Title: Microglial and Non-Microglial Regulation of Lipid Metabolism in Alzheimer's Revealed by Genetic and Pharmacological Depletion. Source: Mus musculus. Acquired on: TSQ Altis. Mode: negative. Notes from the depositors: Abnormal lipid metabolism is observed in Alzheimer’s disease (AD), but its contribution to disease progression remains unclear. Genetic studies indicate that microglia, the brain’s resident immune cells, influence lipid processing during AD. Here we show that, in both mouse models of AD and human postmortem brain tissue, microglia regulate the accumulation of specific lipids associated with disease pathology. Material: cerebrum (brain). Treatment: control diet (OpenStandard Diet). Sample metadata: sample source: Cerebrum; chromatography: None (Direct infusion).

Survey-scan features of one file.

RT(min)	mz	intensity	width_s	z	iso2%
0.03	650.2	1.2e4	3	-	-
0.03	676.0	9.1e3	4	-	-
0.03	981.6	6.2e3	4	-	-
0.04	728.0	1.2e4	6	-	-
0.04	739.5	6.3e3	5	-	-
0.04	698.1	4.2e3	5	-	-
0.05	925.7	1.1e4	3	-	-
0.05	940.1	7.6e3	6	-	-
0.05	607.5	5.4e3	3	-	-
0.07	968.0	1.7e4	6	-	-
0.07	623.3	1.4e4	4	-	-
0.07	663.5	1.3e4	4	-	-
0.07	756.7	1.2e4	7	-	-
0.07	985.4	1.1e4	6	-	-
0.08	848.7	2.3e4	7	-	-
0.08	876.7	1.8e4	5	-	-
0.08	771.9	1.5e4	5	-	-
0.08	743.6	1.5e4	6	-	-
0.08	681.3	1.5e4	6	-	-
0.08	714.9	1.4e4	3	-	-
0.08	856.7	1.4e4	6	-	-
0.08	759.8	1.3e4	4	-	-
0.08	872.9	1.2e4	11	-	-
0.08	719.0	1.1e4	8	-	-
0.08	602.5	1.1e4	5	-	-
0.08	734.1	1.1e4	5	-	-
0.08	992.8	1.1e4	8	-	-
0.08	624.1	9.2e3	3	-	-
0.08	632.8	9.1e3	10	1	-
0.08	677.6	8.6e3	6	-	-
0.08	960.4	8.2e3	3	-	-
0.09	817.0	2.2e4	2	-	-
0.09	659.7	1.6e4	4	-	-
0.09	939.0	1.4e4	5	-	-
0.09	864.9	1.4e4	10	-	-
0.09	971.3	1.4e4	14	-	-
0.09	699.0	1.4e4	5	-	-
0.09	713.5	1.4e4	5	-	-
0.09	866.1	1.3e4	6	-	-
0.09	614.2	1.2e4	7	-	-
